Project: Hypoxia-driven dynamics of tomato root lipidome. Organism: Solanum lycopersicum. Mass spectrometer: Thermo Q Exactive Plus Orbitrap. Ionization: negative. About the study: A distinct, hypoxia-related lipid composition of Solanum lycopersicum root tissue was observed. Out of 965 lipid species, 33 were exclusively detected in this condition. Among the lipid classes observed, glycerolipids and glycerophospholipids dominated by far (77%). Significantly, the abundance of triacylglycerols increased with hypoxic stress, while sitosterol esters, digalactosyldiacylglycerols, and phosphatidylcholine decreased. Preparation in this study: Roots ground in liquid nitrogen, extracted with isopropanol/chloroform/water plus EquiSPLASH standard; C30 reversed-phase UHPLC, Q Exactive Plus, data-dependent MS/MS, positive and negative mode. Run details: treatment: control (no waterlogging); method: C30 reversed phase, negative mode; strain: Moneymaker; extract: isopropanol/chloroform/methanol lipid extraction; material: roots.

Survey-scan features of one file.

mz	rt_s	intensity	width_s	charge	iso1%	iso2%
136.8905	740	1.6e5	22	-	-	-
112.9447	740	1.6e5	14	-	-	-
341.8574	740	1.5e5	16	-	-	-
213.9101	740	1.5e5	14	-	-	-
101.9227	740	1.2e5	33	-	-	-
115.9236	740	1.1e5	36	-	-	-
333.8561	740	9.7e4	13	-	-	-
115.9591	740	9.3e4	18	-	-	-
340.8596	740	6.4e4	18	-	-	-
274.8960	740	5.8e4	11	-	-	-
198.8638	740	5.7e4	13	-	-	-
779.4988	740	5.4e4	11	-	-	-
159.9818	740	5.4e4	21	-	-	-
578.4196	740	5.3e4	14	-	-	-
666.4720	740	5.0e4	10	-	-	-
203.8831	740	5.0e4	19	-	-	-
101.9400	742	1.2e5	18	-	-	-
794.5350	742	9.3e4	13	-	-	-
693.4727	742	9.0e4	13	1	59	-
261.9142	742	8.3e4	16	-	-	-
157.9000	742	6.4e4	14	-	-	-
204.8820	742	5.6e4	19	-	-	-
750.5071	743	1.6e5	11	1	54	-
575.4354	743	1.3e5	11	-	-	-
551.1988	743	1.0e5	19	-	-	-
115.9228	743	9.0e4	19	-	-	-
112.9977	743	8.3e4	18	-	-	-
176.9124	743	6.8e4	19	-	-	-
112.9897	743	6.7e4	13	-	-	-
207.1385	743	6.5e4	29	-	-	-
614.5008	743	5.9e4	13	-	-	-
643.4401	743	5.5e4	15	-	-	-
705.4718	745	1.5e5	14	1	39	-
113.0241	745	1.1e5	8	-	-	-
682.4878	745	7.9e4	11	-	-	-
158.9108	745	6.0e4	5	-	-	-
975.4907	750	7.9e4	20	-	-	-
767.5399	751	5.9e4	7	-	-	-
974.4906	756	5.5e4	18	-	-	-
754.5033	757	1.0e5	11	1	43	-
114.9326	757	6.9e4	2	-	-	-
826.6430	758	1.3e5	9	1	46	-
766.5427	758	8.3e4	13	-	-	-
826.6658	758	5.4e4	6	-	-	-
830.5725	758	1.1e5	14	-	-	-
816.5317	758	5.0e4	17	-	-	-
740.5232	758	5.0e4	9	-	-	-
767.5482	759	6.6e4	6	-	-	-
976.4914	759	6.4e4	17	-	-	-
719.4877	760	1.4e5	13	1	43	12
889.5304	762	1.2e5	7	1	52	18
947.5945	763	1.1e5	9	1	59	16
935.5194	763	6.1e4	7	1	72	-
772.5153	765	1.4e5	16	1	48	-
578.4192	765	9.9e4	9	1	40	-
791.5300	765	9.3e4	7	1	48	-
765.5159	765	6.4e4	9	1	48	-
856.5253	765	6.1e4	7	1	62	-
910.4554	765	5.1e4	8	-	-	-
146.9224	767	3.2e5	89	-	-	-
113.0229	767	1.6e5	17	-	-	-
657.4505	768	9.1e4	18	1	34	-
223.0280	768	8.4e4	12	-	-	-
767.4886	768	5.6e4	10	1	67	-
105.8057	768	5.5e4	8	-	-	-
741.4721	770	1.6e5	17	1	48	-
715.4561	770	7.6e4	18	1	58	-
726.5503	771	2.0e5	12	1	53	16
814.5612	771	1.7e5	10	1	45	-
112.9456	771	1.2e5	15	-	-	-
814.5244	771	9.0e4	10	1	35	-
762.5306	771	7.1e4	10	1	51	29
112.9976	771	5.8e4	14	-	-	-
693.4502	771	5.3e4	20	1	41	-
859.5345	772	5.1e5	12	1	53	16
840.5457	772	3.7e5	9	1	44	-
767.5318	772	2.6e5	9	1	50	18
117.9177	772	2.0e5	13	-	-	-
112.9807	772	1.0e5	17	-	-	-
158.9679	772	6.7e4	37	-	-	-
730.5033	772	5.7e4	9	-	-	-
180.9726	772	5.2e4	15	-	-	-
112.9884	774	1.2e5	29	-	-	-
113.0237	774	1.2e5	9	-	-	-
112.9801	774	1.0e5	13	-	-	-
342.8551	774	8.6e4	13	-	-	-
112.9876	774	8.4e4	15	-	-	-
173.9254	774	6.7e4	16	-	-	-
158.9676	774	6.6e4	13	-	-	-
437.2060	774	6.3e4	10	-	-	-
341.8575	775	9.0e4	15	-	-	-
158.9813	775	6.3e4	29	-	-	-
597.1891	775	5.7e4	12	1	45	-
158.9092	775	5.4e4	17	-	-	-
226.9781	775	5.2e4	15	-	-	-
212.9104	778	3.9e5	13	-	-	-
258.9008	778	2.9e5	9	-	-	-
200.8583	778	1.5e5	9	-	-	-
643.1787	778	9.3e4	11	1	67	-
259.9010	778	7.3e4	7	-	-	-
336.8559	778	5.4e4	10	-	-	-
313.0786	780	2.8e5	8	1	20	14
239.0595	780	2.3e5	9	-	-	-
165.0399	780	2.0e5	9	-	-	-
956.2314	780	1.6e5	9	1	41	13
136.8904	780	1.6e5	10	-	-	-
113.0229	780	1.3e5	9	-	-	-
105.6946	780	8.6e4	4	-	-	-
105.8059	780	6.3e4	8	-	-	-
135.8936	780	5.7e4	8	-	-	-
212.8491	780	5.1e4	10	-	-	-
845.4282	783	1.7e5	16	1	51	22
773.5175	783	5.5e4	10	-	-	-
577.4476	784	8.8e4	11	1	44	-
830.5700	785	9.3e4	19	-	-	-
561.5233	786	1.5e5	8	1	34	-
723.4973	786	1.3e5	11	1	57	-
707.4870	786	1.2e5	7	1	32	-
112.9807	788	5.3e4	10	-	-	-
760.5577	789	1.4e5	10	1	39	-
831.5304	789	1.3e5	9	1	45	18
887.4385	789	1.1e5	18	1	67	21
852.5755	789	8.6e4	12	1	49	-
886.4385	789	6.4e4	16	-	-	-
838.4346	790	7.8e4	16	-	-	-
842.4280	792	7.4e4	18	-	-	-
843.4319	793	6.7e4	7	-	-	-
598.5058	795	3.1e5	12	1	38	8
767.5312	795	8.0e4	9	-	-	-
781.6324	795	7.0e4	10	-	-	-
384.2629	795	6.9e4	71	-	-	-
112.9977	795	6.2e4	13	-	-	-
113.0231	796	1.7e5	14	-	-	-
666.4928	796	1.2e5	7	1	55	-
752.5360	797	6.5e4	9	-	-	-
802.5605	797	6.4e4	9	1	40	-
596.4899	799	2.7e5	14	1	42	-
664.4776	799	2.5e5	9	1	40	-
710.4668	799	2.4e5	11	1	47	-
112.9448	799	1.1e5	12	-	-	-
771.5188	801	1.2e5	13	-	-	-
112.9976	801	6.6e4	15	-	-	-
707.4875	804	1.4e5	12	1	38	-
768.5189	804	7.9e4	14	1	57	-
193.9307	804	5.8e4	80	-	-	-
835.5588	805	1.6e5	9	1	62	-
824.5461	806	9.4e4	17	1	48	-
859.5344	808	2.4e5	14	1	47	18
756.5631	808	1.4e5	12	1	37	-
112.9800	810	1.6e5	20	-	-	-
892.6080	810	8.2e4	14	1	50	-
158.9677	810	7.8e4	21	-	-	-
115.9150	810	5.6e4	36	-	-	-
798.5293	811	3.3e5	14	1	40	16
776.5451	811	2.1e5	24	1	60	15
782.5333	811	5.0e4	5	1	43	-
683.4661	813	2.6e5	23	1	40	-
121.0282	813	2.6e5	149	-	-	-
100.9245	813	2.5e5	23	1	11	-
709.4819	813	6.2e4	27	-	-	-
680.4879	813	5.8e4	10	-	-	-
114.9885	814	1.2e5	37	-	-	-
873.5502	814	5.7e4	15	-	-	-
781.5478	816	9.0e4	8	-	-	-
158.9812	816	8.6e4	35	-	-	-
159.0403	816	7.5e4	13	-	-	-
192.8897	816	5.4e4	51	-	-	-
739.5410	818	2.6e5	13	-	-	-
113.0232	818	2.2e5	22	-	-	-
160.9783	818	1.5e5	27	-	-	-
112.9460	818	1.5e5	18	-	-	-
786.5739	818	1.4e5	16	1	51	-
118.9315	818	7.6e4	23	-	-	-
181.0862	818	7.6e4	76	-	-	-
737.5476	818	7.2e4	15	1	36	-
158.9107	818	7.1e4	18	-	-	-
115.9604	818	6.9e4	21	-	-	-
115.8797	818	6.8e4	18	-	-	-
793.5148	819	2.7e5	11	1	48	11
134.9206	819	1.3e5	21	-	-	-
173.9253	819	1.3e5	37	-	-	-
118.9352	819	1.1e5	24	-	-	-
407.1689	819	7.0e4	24	-	-	-
118.9229	821	4.2e5	21	-	-	-
114.9327	821	3.6e5	19	-	-	-
226.9781	821	2.4e5	21	-	-	-
764.5234	821	2.1e5	10	1	49	-
784.5140	821	1.9e5	11	1	52	-
342.8551	821	1.6e5	23	-	-	-
112.9884	821	1.6e5	37	-	-	-
112.9875	821	1.2e5	23	-	-	-
218.8775	821	1.1e5	52	-	-	-
437.2059	821	1.1e5	24	-	-	-
303.8986	821	1.1e5	19	1	25	-
158.9819	821	1.1e5	10	-	-	-
551.1989	821	1.1e5	17	-	-	-
115.9236	821	9.5e4	23	-	-	-
164.8945	821	6.3e4	27	-	-	-
115.9229	821	5.8e4	30	-	-	-
330.8571	821	5.5e4	18	-	-	-
144.9283	821	5.4e4	11	-	-	-
999.6259	821	5.3e4	13	-	-	-
133.9224	823	5.2e5	25	1	10	-
189.9204	823	4.3e5	24	-	-	-
200.8583	823	3.6e5	18	-	-	-
100.9245	823	2.9e5	10	-	-	-
216.8792	823	1.8e5	49	-	-	-
597.1888	823	1.7e5	28	1	43	-
162.8924	823	1.6e5	36	1	11	14
112.9449	823	1.6e5	14	-	-	-
131.9144	823	1.6e5	25	1	16	-
160.9174	823	1.4e5	21	-	-	-
221.8784	823	1.2e5	49	-	-	-
770.5346	823	1.2e5	13	1	38	-
199.8504	823	1.1e5	19	-	-	-
127.0388	823	1.0e5	87	-	-	-
148.9379	823	8.3e4	118	-	-	-
160.9345	823	7.4e4	23	-	-	-
101.9400	823	7.4e4	25	-	-	-
334.8546	823	6.9e4	13	-	-	-
261.9142	823	6.6e4	24	-	-	-
340.8598	823	6.4e4	24	-	-	-
206.8827	823	6.1e4	24	-	-	-
157.9000	823	6.1e4	21	-	-	-
583.1364	823	5.8e4	15	1	46	-
629.1270	823	5.1e4	13	1	58	-
119.9230	823	5.1e4	21	-	-	-
101.9323	824	3.8e5	23	1	6	9
142.9279	824	3.6e5	23	-	-	-
145.9301	824	2.7e5	23	-	-	-
130.9278	824	2.1e5	24	-	-	-
259.9007	824	1.5e5	18	-	-	-
213.9103	824	1.1e5	19	-	-	-
336.8557	824	1.1e5	18	-	-	-
158.9690	824	1.1e5	16	-	-	-
159.8929	824	1.1e5	33	-	-	-
101.9227	824	9.6e4	25	-	-	-
115.9151	824	9.2e4	16	-	-	-
201.8585	824	8.2e4	15	-	-	-
128.9273	824	7.7e4	30	-	-	-
160.9901	824	5.6e4	21	-	-	-
210.9160	824	5.5e4	21	-	-	-
335.8563	824	5.3e4	16	-	-	-
343.8525	824	5.0e4	21	-	-	-
643.1788	826	1.9e5	23	1	55	-
341.8574	826	1.6e5	23	-	-	-
160.8917	826	1.1e5	36	-	-	-
102.9305	826	8.8e4	29	-	-	-
206.9722	826	7.7e4	25	-	-	-
333.8560	826	7.6e4	18	-	-	-
256.9063	826	7.5e4	16	-	-	-
144.9587	826	6.1e4	23	-	-	-
161.8930	826	5.9e4	32	-	-	-
819.5302	826	5.8e4	10	-	-	-
332.8268	826	5.3e4	11	-	-	-
180.9726	827	7.9e4	25	-	-	-
774.5737	827	6.7e4	7	-	-	-
775.5768	827	5.6e4	6	-	-	-
146.9224	829	3.1e5	13	-	-	-
248.9603	829	7.5e4	6	-	-	-
764.5458	831	2.0e5	12	1	46	15
951.4902	832	1.1e5	16	1	73	-
116.9196	832	3.2e5	5	-	-	-
836.5804	834	8.4e4	10	1	53	28
756.5188	836	2.2e5	15	-	-	-
870.5488	836	6.3e4	16	-	-	-
757.5221	837	1.0e5	15	1	33	-
802.4982	837	7.3e4	14	1	43	-
950.4905	837	6.8e4	16	-	-	-
801.8263	838	5.3e4	10	1	56	-
792.5330	839	6.7e4	13	-	-	-
742.5368	839	1.2e5	11	1	46	-
100.9322	842	4.7e5	3	-	-	-
770.5352	843	1.3e5	10	1	43	-
688.4921	844	2.8e5	10	1	36	8
767.5316	844	1.3e5	8	1	41	-
891.5452	844	9.6e4	7	1	60	-
127.0388	844	8.3e4	21	-	-	-
106.8476	846	8.3e4	8	-	-	-
111.0074	846	5.0e4	17	-	-	-
797.5426	848	1.9e5	11	1	49	15
743.4871	849	9.5e4	13	1	43	-
790.5611	851	3.5e5	11	1	40	12
673.4726	851	1.8e5	23	-	-	-
113.0232	851	1.5e5	8	-	-	-
128.9583	851	7.1e4	28	-	-	-
397.3688	853	2.0e5	12	1	34	-
145.0495	854	3.3e5	24	-	-	-
565.5100	854	1.8e5	12	1	32	30
112.9977	854	8.0e4	13	-	-	-
642.5202	855	2.1e5	13	-	-	-
529.5315	855	1.9e5	12	1	40	13
718.4756	855	1.3e5	19	-	-	-
592.5290	855	1.1e5	14	1	38	-
206.9722	855	5.4e4	18	-	-	-
575.0964	855	5.0e4	9	1	31	-
987.6266	856	2.7e5	12	1	58	19
600.5214	856	1.0e5	13	1	50	-
158.9675	856	5.4e4	15	-	-	-
113.9875	857	4.6e5	8	-	-	-
812.5454	857	2.6e5	13	1	46	16
688.5117	857	6.9e4	9	-	-	-
687.5218	857	6.7e4	15	-	-	-
717.4719	859	2.5e5	24	-	-	-
112.9453	859	1.5e5	18	-	-	-
786.5736	859	1.4e5	11	1	52	-
437.2059	859	7.4e4	14	-	-	-
101.9323	860	2.2e5	19	-	-	-
100.9245	860	1.8e5	26	-	-	-
697.4818	860	1.5e5	15	1	45	-
112.9803	860	1.5e5	23	-	-	-
131.9144	860	1.0e5	18	-	-	-
580.4948	860	8.4e4	12	1	50	-
173.9254	860	7.2e4	12	-	-	-
669.4506	860	6.9e4	21	-	-	-
158.9680	860	6.4e4	22	-	-	-
117.9350	862	5.0e5	13	-	-	-
156.9800	862	4.9e5	28	1	5	13
212.9104	862	3.3e5	15	-	-	-
258.9008	862	1.2e5	8	-	-	-
226.9781	862	1.1e5	10	-	-	-
131.0701	862	1.1e5	67	-	-	-
342.8550	862	1.1e5	14	-	-	-
160.9783	862	1.0e5	31	-	-	-
341.8576	862	9.9e4	15	-	-	-
861.5503	862	8.5e4	16	1	51	-
807.5302	862	8.1e4	12	1	55	-
796.5986	862	8.0e4	14	-	-	-
597.1889	862	7.9e4	8	1	40	-
118.9352	862	7.4e4	20	-	-	-
200.8582	862	7.2e4	8	-	-	-
180.9726	862	5.1e4	19	-	-	-
145.0495	863	3.4e5	19	-	-	-
643.1790	863	1.1e5	8	1	51	-
160.9174	863	6.3e4	27	-	-	-
742.5391	863	5.7e4	12	1	48	-
112.9977	867	5.5e4	15	-	-	-
165.0399	868	3.3e5	18	-	-	-
239.0595	869	2.3e5	11	-	-	-
313.0788	869	2.1e5	9	1	18	14
223.0280	869	1.0e5	10	-	-	-
598.5053	869	7.6e4	13	1	40	-
149.0085	869	6.8e4	8	-	-	-
713.8848	869	6.1e4	7	-	-	-
699.4980	870	1.0e5	11	-	-	-
862.4392	871	9.9e4	17	-	-	-
781.5730	873	1.9e5	10	1	56	-
117.9350	873	3.3e5	14	-	-	-
854.5924	873	1.8e5	12	1	54	17
714.5743	873	1.8e5	15	1	42	-
714.5927	873	7.0e4	12	-	-	-
814.4343	874	1.6e5	12	1	55	19
715.1390	874	7.6e4	13	1	43	-
782.4964	874	7.1e4	14	-	-	-
136.8905	874	6.1e4	22	-	-	-
116.9197	875	4.7e5	6	-	-	-
863.4376	875	1.7e5	17	1	63	-
145.0495	876	3.4e5	4	-	-	-
713.8978	876	8.3e4	8	2	50	-
178.6283	876	5.2e4	12	-	-	-
134.8935	876	1.5e5	23	-	-	-
218.8775	876	9.1e4	23	-	-	-
773.5344	879	1.2e5	14	-	-	-
778.5608	880	8.1e4	8	1	45	20
127.0388	882	8.6e4	26	-	-	-
145.0495	883	3.4e5	7	-	-	-
112.9454	884	1.1e5	14	-	-	-
702.5082	885	7.4e4	14	1	38	-
112.9977	885	6.8e4	23	-	-	-
774.5374	887	5.8e4	13	-	-	-
145.0495	888	3.2e5	3	-	-	-
965.5060	888	7.2e4	12	-	-	-
861.5503	889	3.9e5	12	1	51	16
117.9350	890	2.5e5	7	-	-	-
781.5469	890	5.1e4	12	1	63	-
127.0388	892	9.3e4	13	-	-	-
248.9604	892	6.3e4	18	-	-	-
112.9447	895	1.4e5	7	-	-	-
894.6234	895	1.1e5	17	1	61	18
811.5583	895	7.9e4	10	-	-	-
849.5503	896	2.9e5	10	1	50	14
987.6266	896	1.8e5	10	1	51	17
112.9461	898	1.4e5	8	-	-	-
804.5764	899	8.0e4	12	1	48	-
708.5462	901	2.0e5	12	-	-	-
103.0386	901	1.7e5	155	-	-	-
112.9884	902	1.5e5	32	-	-	-
577.5544	902	5.4e4	7	-	-	-
127.0388	904	1.0e5	9	-	-	-
443.3535	904	8.7e4	9	1	22	-
786.5296	905	3.6e5	14	1	51	14
837.5739	905	1.7e5	10	1	54	-
112.9800	905	1.7e5	27	-	-	-
332.8268	905	6.4e4	15	-	-	-
115.9150	906	8.0e4	24	-	-	-
112.9977	906	6.0e4	7	-	-	-
144.9587	906	5.7e4	21	-	-	-
685.4818	908	5.0e5	26	1	44	-
160.8917	908	1.6e5	23	-	-	-
341.8575	908	1.5e5	23	-	-	-
